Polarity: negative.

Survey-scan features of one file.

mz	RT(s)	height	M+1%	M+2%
188.888	417	1.0e1	-	-
146.943	417	8.3e0	-	-
344.862	418	1.5e1	-	-
219.827	418	7.1e0	-	-
190.935	418	5.1e0	-	-
102.937	419	1.2e1	-	-
298.786	419	8.1e0	-	-
189.893	419	8.1e0	-	-
402.818	419	6.1e0	-	-
342.864	421	9.3e0	-	-
485.253	422	1.8e1	-	-
429.802	422	1.5e1	-	-
246.938	424	2.0e1	-	-
401.816	424	1.4e1	-	-
559.312	425	5.1e0	-	-
248.941	426	2.2e1	-	-
137.009	426	1.8e1	-	-
258.817	427	6.8e0	-	-
479.217	429	2.0e1	-	-
142.898	430	1.7e1	-	-
117.926	430	1.2e1	-	-
216.831	430	9.1e0	-	-
352.850	430	5.1e0	-	-
240.864	431	8.1e0	-	-
189.882	432	8.1e0	-	-
248.946	433	1.9e1	-	-
305.790	433	1.5e1	-	-
174.871	433	1.2e1	-	-
114.930	433	5.1e0	-	-
247.939	434	8.1e0	-	-
118.935	434	7.1e0	-	-
264.816	434	5.1e0	-	-
250.947	435	1.9e1	-	-
148.905	435	1.7e1	-	-
238.870	435	7.1e0	-	-
145.899	436	1.8e1	-	-
137.009	436	1.7e1	-	-
102.937	436	8.7e0	-	-
187.132	436	5.6e0	-	-
300.792	437	1.5e1	-	-
184.890	437	1.1e1	-	-
305.863	437	5.1e0	-	-
192.885	437	4.4e0	-	-
190.891	438	1.8e1	-	-
302.797	439	1.8e1	-	-
242.177	439	1.0e1	-	-
103.920	439	7.1e0	-	-
142.943	440	3.0e0	-	-
144.902	441	1.9e1	-	-
246.934	441	1.4e1	-	-
481.711	441	3.0e0	-	-
270.868	442	1.3e1	-	-
429.816	442	1.2e1	-	-
308.775	442	1.2e1	-	-
307.791	443	1.1e1	-	-
184.889	443	9.7e0	-	-
214.830	443	8.1e0	-	-
240.875	444	9.1e0	-	-
342.853	444	9.1e0	-	-
262.813	444	8.1e0	-	-
189.888	444	7.1e0	-	-
710.601	444	3.0e0	-	-
248.943	446	2.0e1	-	-
304.786	446	1.5e1	-	-
102.948	446	1.3e1	-	-
142.899	447	1.7e1	-	-
298.793	447	1.1e1	-	-
242.873	447	6.1e0	-	-
103.917	448	5.1e0	-	-
301.787	449	1.1e1	-	-
316.766	449	1.0e1	-	-
174.864	449	9.1e0	-	-
100.933	450	1.4e1	-	-
441.251	450	1.3e1	-	-
259.823	450	1.1e1	-	-
406.727	450	5.1e0	-	-
104.929	452	5.1e0	-	-
180.843	452	4.1e0	-	-
154.948	453	5.1e0	-	-
112.988	454	9.1e0	-	-
310.773	454	7.1e0	-	-
346.838	454	6.3e0	-	-
140.900	457	2.2e1	-	-
187.893	457	8.5e0	-	-
487.260	457	5.1e0	-	-
190.931	458	1.0e1	-	-
448.804	459	6.1e0	-	-
143.899	460	2.4e1	-	-
142.901	460	1.7e1	-	-
238.869	460	7.1e0	-	-
190.890	461	2.0e1	-	-
117.927	461	1.3e1	-	-
301.787	461	1.1e1	-	-
542.740	461	7.1e0	-	-
515.756	461	3.0e0	-	-
485.246	462	2.2e1	-	-
300.798	462	1.5e1	-	-
184.893	462	1.4e1	-	-
239.886	462	9.1e0	-	-
296.801	462	9.1e0	-	-
429.817	462	8.1e0	-	-
627.688	462	5.1e0	-	-
611.352	463	1.9e1	-	-
270.866	463	1.1e1	-	-
587.157	463	6.7e0	-	-
250.948	464	1.8e1	-	-
303.788	464	1.1e1	-	-
137.009	465	1.9e1	-	-
308.782	465	1.4e1	-	-
306.787	465	1.4e1	-	-
645.641	465	5.1e0	-	-
418.787	466	9.1e0	-	-
129.935	468	7.1e0	-	-
310.785	469	9.1e0	-	-
189.893	469	7.1e0	-	-
148.907	470	1.4e1	-	-
142.902	471	1.1e1	-	-
218.830	471	1.0e1	-	-
340.861	473	9.1e0	-	-
183.012	473	8.1e0	-	-
249.805	473	6.1e0	-	-
234.825	473	3.0e0	-	-
246.939	474	1.5e1	-	-
259.824	477	1.2e1	-	-
201.150	479	1.2e1	-	-
102.936	479	1.1e1	-	-
316.871	479	1.1e1	-	-
140.903	480	1.7e1	-	-
184.890	480	1.2e1	-	-
190.893	480	1.1e1	-	-
214.829	480	8.0e0	-	-
320.756	481	9.1e0	-	-
118.925	481	6.1e0	-	-
142.899	483	1.8e1	-	-
270.871	483	1.6e1	-	-
117.930	483	1.5e1	-	-
148.901	484	1.5e1	-	-
538.713	484	4.1e0	-	-
344.859	485	1.7e1	-	-
278.787	485	3.0e0	-	-
542.734	486	6.1e0	-	-
652.657	487	5.1e0	-	-
564.712	489	5.1e0	-	-
199.854	489	4.1e0	-	-
222.828	489	4.1e0	-	-
220.828	490	1.5e1	-	-
103.919	490	8.1e0	-	-
148.897	491	1.7e1	-	-
114.935	491	5.7e0	-	-
478.739	491	3.0e0	-	-
175.883	492	6.1e0	-	-
112.986	493	9.3e0	-	-
188.889	494	1.2e1	-	-
478.679	494	4.1e0	-	-
148.904	495	1.8e1	-	-
137.008	495	1.4e1	-	-
320.759	495	7.7e0	-	-
144.899	496	2.3e1	-	-
102.951	496	1.4e1	-	-
457.813	496	6.1e0	-	-
215.159	496	5.6e0	-	-
187.894	499	1.3e1	-	-
237.873	499	1.0e1	-	-
302.790	501	1.7e1	-	-
316.867	501	7.1e0	-	-
305.789	502	1.3e1	-	-
201.154	502	5.1e0	-	-
632.661	503	7.1e0	-	-
566.712	503	5.1e0	-	-
344.873	504	1.3e1	-	-
102.933	504	8.5e0	-	-
174.863	505	1.4e1	-	-
117.930	505	1.3e1	-	-
103.923	505	7.1e0	-	-
306.782	506	1.2e1	-	-
192.890	506	6.1e0	-	-
184.888	507	1.3e1	-	-
270.865	507	1.3e1	-	-
100.934	508	1.7e1	-	-
250.944	508	1.5e1	-	-
217.830	508	8.1e0	-	-
238.871	508	8.1e0	-	-
104.928	508	7.2e0	-	-
144.901	509	2.2e1	-	-
137.009	509	1.6e1	-	-
214.835	509	1.1e1	-	-
262.825	509	8.6e0	-	-
490.788	509	6.1e0	-	-
178.852	509	5.1e0	-	-
148.902	510	2.3e1	-	-
187.888	511	1.6e1	-	-
429.814	511	1.2e1	-	-
112.985	512	1.0e1	-	-
316.758	512	7.1e0	-	-
301.784	512	5.1e0	-	-
344.862	513	1.8e1	-	-
174.869	514	1.5e1	-	-
145.902	515	1.7e1	-	-
219.833	515	4.1e0	-	-
270.863	516	1.1e1	-	-
